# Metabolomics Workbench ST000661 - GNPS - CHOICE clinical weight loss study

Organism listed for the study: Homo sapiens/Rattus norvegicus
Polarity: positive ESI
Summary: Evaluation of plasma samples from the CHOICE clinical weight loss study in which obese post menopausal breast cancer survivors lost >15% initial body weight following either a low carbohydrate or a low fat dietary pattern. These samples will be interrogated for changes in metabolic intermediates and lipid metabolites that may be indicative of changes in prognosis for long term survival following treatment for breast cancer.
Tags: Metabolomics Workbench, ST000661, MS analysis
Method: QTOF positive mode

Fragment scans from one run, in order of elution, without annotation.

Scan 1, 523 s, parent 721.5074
idx,mz,Intensity [%]
1,59.066,14
2,59.078,3
3,147.116,8
4,151.114,5
5,162.135,6
6,318.218,4
7,335.222,11
8,336.215,5
9,369.349,60
10,370.352,100
11,451.217,31
12,579.527,15
13,580.534,71
14,580.559,10
15,606.543,15
16,606.560,36
17,690.638,13
18,704.554,7
19,704.572,6

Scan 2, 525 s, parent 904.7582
idx,mz,Intensity [%]
1,293.207,2
2,294.216,3
3,531.403,3
4,575.505,10
5,576.507,5
6,577.512,9
7,587.462,2
8,603.532,3
9,604.534,4
10,605.554,6
11,606.479,8
12,607.480,5
13,607.499,2
14,613.483,6
15,629.465,2
16,630.479,12
17,631.481,12
18,710.630,1
19,851.713,2
20,869.724,10
21,887.727,3
22,904.751,100

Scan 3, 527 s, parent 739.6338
idx,mz,Intensity [%]
1,59.066,10
2,285.254,1
3,343.260,2
4,369.351,4
5,369.381,3
6,483.344,2
7,739.631,100

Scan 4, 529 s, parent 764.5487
idx,mz,Intensity [%]
1,59.064,5
2,579.536,100
3,764.556,85

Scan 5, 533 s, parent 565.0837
idx,mz,Intensity [%]
1,195.035,27
2,310.997,5
3,329.007,15
4,371.055,100
5,565.083,7

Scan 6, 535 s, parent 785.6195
idx,mz,Intensity [%]
1,59.064,15
2,184.073,48
3,185.078,12
4,432.350,13
5,450.352,14
6,493.313,10
7,504.297,24
8,672.624,6
9,725.578,100
10,725.616,12
11,726.546,26
12,726.570,6
13,750.614,12

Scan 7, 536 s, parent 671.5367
idx,mz,Intensity [%]
1,252.264,1
2,252.277,1
3,264.270,21
4,282.280,4
5,285.184,1
6,303.192,3
7,356.076,1
8,367.344,2
9,397.337,1
10,614.587,1
11,669.395,2
12,671.536,100

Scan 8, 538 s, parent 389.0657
idx,mz,Intensity [%]
1,116.968,32
2,134.978,5
3,195.036,100
4,371.055,16
5,389.066,5

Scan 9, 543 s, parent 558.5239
idx,mz,Intensity [%]
1,130.150,2
2,130.161,12
3,165.092,34
4,166.092,3
5,558.527,100

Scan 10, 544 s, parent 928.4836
idx,mz,Intensity [%]
1,59.064,2
2,59.076,1
3,116.965,1
4,195.036,3
5,313.282,1
6,575.508,5
7,576.502,1
8,577.523,2
9,655.471,1
10,843.390,1
11,843.425,2
12,870.412,8
13,870.459,2
14,898.309,2
15,901.470,14
16,911.742,1
17,928.483,100

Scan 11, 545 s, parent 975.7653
idx,mz,Intensity [%]
1,59.062,1
2,59.069,1
3,654.527,2
4,781.565,1
5,781.628,1
6,890.639,1
7,893.710,1
8,917.642,1
9,940.719,1
10,940.745,1
11,940.784,1
12,972.627,1
13,972.689,1
14,975.761,100

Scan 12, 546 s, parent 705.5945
idx,mz,Intensity [%]
1,59.063,13
2,184.071,4
3,369.355,11
4,370.356,5
5,435.242,11
6,703.359,10
7,705.586,100

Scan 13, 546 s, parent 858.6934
idx,mz,Intensity [%]
1,116.968,8
2,184.074,39
3,195.036,100
4,597.489,3
5,730.463,4
6,758.500,8
7,763.511,4
8,775.548,8
9,793.548,7
10,822.436,6
11,822.527,3
12,824.598,5
13,853.729,7
14,855.833,3

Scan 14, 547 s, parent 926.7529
idx,mz,Intensity [%]
1,195.037,2
2,215.145,1
3,299.193,2
4,575.498,21
5,589.494,1
6,599.505,3
7,601.536,2
8,603.540,3
9,605.552,2
10,627.532,1
11,629.478,5
12,629.533,4
13,653.473,5
14,653.534,4
15,866.567,4
16,881.706,2
17,891.708,4
18,893.727,9
19,909.703,5
20,909.870,1
21,926.745,100

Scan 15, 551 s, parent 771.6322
idx,mz,Intensity [%]
1,59.065,16
2,325.201,8
3,343.228,6
4,369.350,10
5,385.220,4
6,385.233,3
7,411.096,4
8,505.283,4
9,656.572,8
10,663.403,3
11,706.471,10
12,711.569,100
13,712.569,10
14,713.573,23
15,713.591,5
16,730.446,5
17,736.514,12

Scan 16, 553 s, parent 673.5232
idx,mz,Intensity [%]
1,136.121,4
2,147.116,9
3,148.120,6
4,149.131,5
5,161.133,6
6,162.137,7
7,175.150,5
8,179.177,7
9,189.164,4
10,303.233,9
11,304.237,13
12,368.339,7
13,369.350,49
14,370.355,100
15,371.357,63
16,465.368,4
17,561.394,48
18,561.462,7
19,617.405,4
20,617.458,25
21,617.478,4
22,673.517,45

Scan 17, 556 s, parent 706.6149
idx,mz,Intensity [%]
1,233.233,5
2,241.202,4
3,299.272,8
4,367.336,83
5,369.350,100
6,385.344,9
7,385.369,6
8,407.316,4
9,671.569,25
10,688.690,6
11,689.586,6
12,706.620,70

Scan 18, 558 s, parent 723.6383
idx,mz,Intensity [%]
1,59.064,12
2,339.290,2
3,340.294,1
4,369.352,1
5,370.370,2
6,371.354,2
7,457.286,6
8,495.276,1
9,551.326,1
10,580.519,2
11,603.544,3
12,607.403,5
13,621.426,1
14,663.422,1
15,663.435,4
16,663.465,17
17,665.309,1
18,687.556,4
19,687.611,1
20,688.632,9
21,688.681,1
22,723.634,100

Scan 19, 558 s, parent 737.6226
idx,mz,Intensity [%]
1,59.064,30
2,179.000,10
3,369.242,20
4,398.391,13
5,431.291,10
6,432.286,31
7,435.349,8
8,439.376,8
9,440.378,14
10,450.288,9
11,463.382,20
12,466.389,6
13,494.430,18
14,550.492,11
15,576.513,9
16,579.533,28
17,603.545,7
18,604.514,11
19,684.577,9
20,702.581,100
21,702.636,7
22,735.294,9

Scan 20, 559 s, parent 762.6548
idx,mz,Intensity [%]
1,59.063,3
2,184.073,12
3,337.278,1
4,432.283,1
5,463.377,9
6,465.394,18
7,489.393,7
8,491.408,9
9,517.426,3
10,519.451,1
11,545.453,2
12,547.471,3
13,573.484,6
14,575.499,7
15,601.518,8
16,684.561,1
17,702.580,4
18,744.620,3
19,744.648,2
20,745.639,4
21,760.177,1
22,762.658,100

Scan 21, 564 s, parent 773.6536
idx,mz,Intensity [%]
1,59.064,4
2,184.070,2
3,194.998,2
4,341.205,5
5,341.223,3
6,377.258,1
7,451.426,5
8,452.421,3
9,610.284,2
10,647.539,3
11,647.571,2
12,709.534,1
13,713.562,3
14,713.603,1
15,713.637,7
16,738.642,2
17,755.663,1
18,756.658,8
19,771.191,3
20,773.661,100

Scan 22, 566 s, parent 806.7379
idx,mz,Intensity [%]
1,184.073,4
2,264.268,15
3,280.264,1
4,502.496,11
5,502.536,1
6,509.463,1
7,601.523,1
8,721.475,1
9,721.515,1
10,743.451,1
11,746.504,1
12,746.638,2
13,747.486,1
14,771.655,2
15,771.676,1
16,788.585,1
17,788.676,2
18,789.658,1
19,804.045,1
20,804.173,1
21,806.739,100

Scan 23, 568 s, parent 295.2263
idx,mz,Intensity [%]
1,116.968,72
2,134.979,9
3,151.109,4
4,152.991,5
5,179.142,5
6,195.036,89
7,237.084,100
8,277.214,18
9,295.224,4

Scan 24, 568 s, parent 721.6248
idx,mz,Intensity [%]
1,59.065,9
2,451.218,7
3,580.533,10
4,606.562,2
5,721.624,100

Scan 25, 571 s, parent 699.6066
idx,mz,Intensity [%]
1,137.134,2
2,149.133,4
3,161.136,2
4,197.079,2
5,215.182,1
6,243.209,2
7,257.228,3
8,287.274,2
9,301.281,2
10,303.229,8
11,383.297,2
12,395.373,3
13,397.385,41
14,397.406,1
15,447.240,2
16,579.536,34
17,601.515,26
18,601.555,2
19,639.164,6
20,639.246,2
21,664.641,3
22,699.606,100

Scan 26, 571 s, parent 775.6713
idx,mz,Intensity [%]
1,59.062,11
2,184.069,2
3,445.206,11
4,677.531,4
5,715.461,61
6,715.593,3
7,739.604,11
8,773.134,6
9,775.678,100

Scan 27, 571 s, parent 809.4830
idx,mz,Intensity [%]
1,184.072,9
2,185.076,2
3,435.453,4
4,498.146,6
5,556.169,3
6,571.179,48
7,571.219,9
8,614.179,15
9,615.169,31
10,615.190,55
11,617.185,7
12,626.529,5
13,722.483,17
14,724.481,4
15,774.613,6
16,809.488,100

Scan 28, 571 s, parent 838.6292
idx,mz,Intensity [%]
1,184.071,6
2,493.426,2
3,517.427,7
4,521.247,1
5,549.283,4
6,551.515,1
7,571.483,2
8,593.450,2
9,655.614,2
10,761.505,31
11,761.540,4
12,773.543,20
13,773.588,1
14,778.444,3
15,779.606,5
16,779.622,2
17,791.554,18
18,803.586,2
19,820.580,1
20,820.755,4
21,821.624,3
22,838.628,100

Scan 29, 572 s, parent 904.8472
idx,mz,Intensity [%]
1,573.498,3
2,575.496,9
3,576.503,4
4,577.519,3
5,601.514,5
6,602.524,10
7,603.536,47
8,604.533,32
9,604.563,5
10,605.508,4
11,605.546,100
12,606.541,4
13,606.567,4
14,607.547,8
15,607.575,3
16,624.503,5
17,631.565,5
18,710.563,7
19,887.688,6
20,887.789,9

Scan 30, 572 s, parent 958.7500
idx,mz,Intensity [%]
1,203.178,2
2,269.228,2
3,361.270,2
4,605.550,2
5,623.501,4
6,637.480,6
7,647.506,36
8,923.776,1
9,941.730,9
10,941.778,2
11,958.752,100

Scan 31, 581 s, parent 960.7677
idx,mz,Intensity [%]
1,613.482,4
2,615.500,2
3,623.502,2
4,647.504,7
5,649.520,54
6,651.539,3
7,663.500,2
8,875.753,2
9,943.742,13
10,960.762,100

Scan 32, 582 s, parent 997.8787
idx,mz,Intensity [%]
1,184.073,17
2,429.371,6
3,445.368,5
4,693.488,2
5,695.494,2
6,713.584,3
7,847.529,1
8,915.689,1
9,915.716,2
10,937.666,1
11,994.643,1
12,997.867,100

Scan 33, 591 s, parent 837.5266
idx,mz,Intensity [%]
1,184.073,6
2,195.034,3
3,463.480,2
4,721.486,1
5,778.596,3
6,801.413,6
7,837.525,100

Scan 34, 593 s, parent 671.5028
idx,mz,Intensity [%]
1,131.103,1
2,199.150,2
3,269.221,2
4,281.055,2
5,356.071,2
6,385.275,18
7,671.500,100

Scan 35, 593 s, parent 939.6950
idx,mz,Intensity [%]
1,339.290,6
2,575.494,8
3,601.520,32
4,602.497,7
5,602.517,33
6,602.539,18
7,603.551,5
8,604.534,11
9,616.494,7
10,618.529,8
11,623.501,24
12,624.505,52
13,625.517,14
14,626.526,33
15,627.532,52
16,628.530,100
17,639.493,11
18,860.572,6
19,879.650,16
20,904.741,9
21,922.752,33
22,922.782,16

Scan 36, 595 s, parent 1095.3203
idx,mz,Intensity [%]
1,59.062,2
2,59.066,2
3,59.075,1
4,195.034,2
5,1035.342,1
6,1095.326,100

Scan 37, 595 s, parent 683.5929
idx,mz,Intensity [%]
1,151.074,3
2,165.092,7
3,177.093,5
4,189.091,5
5,191.104,2
6,203.105,4
7,205.130,2
8,217.119,3
9,231.136,5
10,245.159,4
11,368.341,1
12,386.357,4
13,399.402,1
14,427.358,40
15,427.389,5
16,445.367,32
17,445.399,4
18,459.354,6
19,579.529,9
20,683.594,100

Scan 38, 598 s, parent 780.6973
idx,mz,Intensity [%]
1,135.120,2
2,475.333,3
3,481.422,8
4,493.424,6
5,495.444,3
6,507.441,16
7,509.456,28
8,509.502,2
9,521.457,16
10,523.472,11
11,535.470,22
12,537.489,10
13,549.478,2
14,549.495,4
15,551.498,2
16,563.502,5
17,565.509,3
18,721.481,2
19,727.610,4
20,745.620,8
21,763.668,2
22,780.707,100

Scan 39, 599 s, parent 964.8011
idx,mz,Intensity [%]
1,615.499,3
2,623.510,2
3,647.492,2
4,651.539,4
5,653.548,52
6,947.775,9
7,951.729,34
8,964.801,100

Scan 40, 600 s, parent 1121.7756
idx,mz,Intensity [%]
1,116.968,5
2,195.036,70
3,721.513,3
4,925.726,11
5,926.723,9
6,926.754,6
7,927.735,44
8,1025.743,5
9,1025.776,3
10,1121.771,100

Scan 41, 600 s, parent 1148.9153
idx,mz,Intensity [%]
1,195.036,2
2,570.385,2
3,579.536,30
4,720.551,18
5,1148.918,100

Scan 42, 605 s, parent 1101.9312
idx,mz,Intensity [%]
1,184.073,11
2,195.036,5
3,430.380,1
4,645.491,1
5,671.491,2
6,685.483,1
7,711.489,1
8,797.682,2
9,797.711,1
10,918.867,1
11,975.737,21
12,1101.928,100

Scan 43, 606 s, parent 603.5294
idx,mz,Intensity [%]
1,107.091,1
2,123.117,1
3,135.117,1
4,151.151,1
5,236.235,1
6,237.242,1
7,250.253,2
8,251.255,1
9,262.253,15
10,263.256,15
11,264.270,4
12,265.272,5
13,280.265,4
14,281.266,3
15,282.276,1
16,341.362,1
17,573.577,2
18,585.579,4
19,585.610,1
20,601.618,1
21,601.651,1
22,603.532,100

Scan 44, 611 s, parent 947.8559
idx,mz,Intensity [%]
1,203.179,7
2,269.227,7
3,270.230,3
4,287.237,7
5,288.240,4
6,339.290,17
7,340.293,9
8,361.274,3
9,600.506,3
10,623.503,3
11,624.507,6
12,625.519,58
13,626.523,100
14,628.536,4
15,647.503,7
16,648.506,14
17,930.763,31
18,944.779,5

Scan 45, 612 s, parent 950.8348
idx,mz,Intensity [%]
1,315.268,5
2,338.278,4
3,339.290,7
4,340.294,6
5,599.501,16
6,600.505,47
7,601.510,46
8,602.520,6
9,603.527,6
10,625.516,12
11,626.523,20
12,627.526,13
13,628.533,13
14,629.535,8
15,650.520,7
16,651.530,24
17,652.538,63
18,653.540,79
19,915.768,5
20,932.778,6
21,933.781,100
22,947.786,7

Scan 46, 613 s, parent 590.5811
idx,mz,Intensity [%]
1,133.082,1
2,236.237,7
3,238.249,3
4,250.252,17
5,252.271,2
6,254.265,5
7,264.269,19
8,282.277,4
9,560.561,5
10,560.608,1
11,572.576,14
12,590.587,100

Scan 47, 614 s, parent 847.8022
idx,mz,Intensity [%]
1,261.220,5
2,313.274,7
3,314.275,3
4,547.468,10
5,548.475,16
6,549.487,20
7,550.491,35
8,551.503,33
9,552.505,59
10,573.488,48
11,574.491,100
12,575.501,21
13,576.506,46
14,577.516,5
15,578.520,8
16,601.521,6
17,602.518,14
18,604.541,4
19,830.729,19
20,845.051,3

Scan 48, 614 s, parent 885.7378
idx,mz,Intensity [%]
1,203.181,4
2,269.225,5
3,287.238,10
4,299.262,9
5,339.294,4
6,562.491,9
7,563.504,55
8,564.507,100
9,575.504,4
10,576.507,5
11,585.488,13
12,586.493,14
13,597.480,4
14,599.506,12
15,600.504,6
16,612.508,12
17,617.507,4
18,625.518,10
19,626.522,28
20,867.831,11
21,868.749,21
22,881.753,14

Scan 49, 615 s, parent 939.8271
idx,mz,Intensity [%]
1,59.063,38
2,203.179,3
3,263.242,5
4,269.227,4
5,295.243,4
6,313.264,10
7,337.272,9
8,339.288,6
9,575.501,100
10,577.523,4
11,601.518,56
12,603.537,4
13,623.501,19
14,625.521,40
15,635.500,8
16,649.514,36
17,669.485,4
18,879.732,7
19,905.753,11
20,922.757,7
21,922.791,3
22,936.835,6

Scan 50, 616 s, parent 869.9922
idx,mz,Intensity [%]
1,243.231,7
2,261.221,11
3,265.270,22
4,313.269,12
5,564.500,49
6,565.506,16
7,575.504,39
8,587.503,8
9,587.592,50
10,589.597,17
11,591.496,6
12,599.480,44
13,599.501,39
14,599.517,38
15,615.518,23
16,617.562,46
17,827.878,7
18,851.736,20
19,852.748,7
20,855.723,43
21,855.753,100
22,869.984,27

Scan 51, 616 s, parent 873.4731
idx,mz,Intensity [%]
1,261.221,4
2,263.236,5
3,313.271,4
4,573.485,15
5,574.490,9
6,575.503,100
7,576.507,87
8,577.515,35
9,578.521,23
10,599.503,67
11,600.507,73
12,855.740,22
13,856.744,43

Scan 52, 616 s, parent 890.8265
idx,mz,Intensity [%]
1,264.268,14
2,364.354,3
3,575.505,5
4,577.517,3
5,579.539,5
6,586.589,16
7,591.538,7
8,599.508,7
9,603.534,3
10,621.481,3
11,621.502,2
12,832.587,3
13,872.718,3
14,877.721,73
15,890.829,100

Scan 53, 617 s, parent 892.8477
idx,mz,Intensity [%]
1,236.237,1
2,262.253,5
3,264.268,11
4,265.273,2
5,323.099,2
6,575.382,3
7,577.520,5
8,577.543,1
9,587.596,1
10,588.598,1
11,610.580,2
12,612.500,1
13,612.608,11
14,612.657,1
15,815.656,2
16,827.661,5
17,857.712,6
18,857.771,2
19,874.857,1
20,875.737,1
21,889.913,1
22,892.850,100

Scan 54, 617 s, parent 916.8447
idx,mz,Intensity [%]
1,262.252,12
2,264.270,3
3,603.529,1
4,605.552,9
5,612.495,1
6,612.608,20
7,636.509,1
8,646.482,1
9,899.771,1
10,913.824,1
11,913.874,1
12,916.846,100

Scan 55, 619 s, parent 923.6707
idx,mz,Intensity [%]
1,311.236,5
2,313.270,12
3,314.274,4
4,575.503,71
5,576.506,100
6,577.519,54
7,578.522,79
8,599.507,5
9,600.507,7
10,601.519,11
11,602.521,20
12,623.505,9
13,624.509,17
14,625.520,10
15,626.523,21
16,628.537,5
17,649.519,21
18,650.522,55
19,888.751,4
20,905.853,11
21,906.763,47
22,920.859,6

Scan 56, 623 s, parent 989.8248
idx,mz,Intensity [%]
1,59.063,6
2,627.541,3
3,653.551,7
4,904.745,76
5,929.755,24
6,931.758,11
7,989.826,100

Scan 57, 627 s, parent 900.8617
idx,mz,Intensity [%]
1,263.237,5
2,265.253,4
3,339.289,4
4,575.503,9
5,577.518,4
6,599.503,33
7,601.518,100
8,603.533,81
9,627.534,13
10,865.764,6
11,883.775,40
12,897.945,5

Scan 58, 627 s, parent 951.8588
idx,mz,Intensity [%]
1,287.237,7
2,575.503,8
3,576.505,9
4,601.518,18
5,602.523,10
6,603.534,40
7,604.538,48
8,623.501,10
9,624.505,21
10,626.521,9
11,627.533,9
12,628.538,11
13,629.548,54
14,630.553,100
15,649.516,7
16,650.520,14
17,651.535,12
18,652.537,30
19,653.552,17
20,654.551,37
21,678.552,11
22,934.793,80

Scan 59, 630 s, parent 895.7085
idx,mz,Intensity [%]
1,203.178,4
2,264.268,30
3,265.272,11
4,269.228,5
5,287.239,9
6,591.522,18
7,593.533,6
8,603.522,5
9,613.508,13
10,614.625,14
11,615.624,29
12,615.670,4
13,616.490,4
14,623.500,11
15,625.520,7
16,639.492,4
17,830.666,7
18,860.721,6
19,879.739,100
20,879.812,4

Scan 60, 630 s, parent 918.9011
idx,mz,Intensity [%]
1,264.268,81
2,392.390,6
3,613.523,3
4,614.622,100
5,648.502,4
6,828.662,6
7,858.704,5
8,858.734,3
9,900.755,5
10,915.831,3
11,915.915,4
12,915.989,3

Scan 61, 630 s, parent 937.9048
idx,mz,Intensity [%]
1,264.268,23
2,265.271,8
3,614.621,10
4,615.624,15
5,632.632,46
6,633.637,100
7,918.750,7
8,919.866,56

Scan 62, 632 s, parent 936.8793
idx,mz,Intensity [%]
1,264.269,17
2,614.622,9
3,632.634,100
4,936.873,34

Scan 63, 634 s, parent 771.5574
idx,mz,Intensity [%]
1,343.195,62
2,369.350,16
3,403.219,4
4,771.559,100
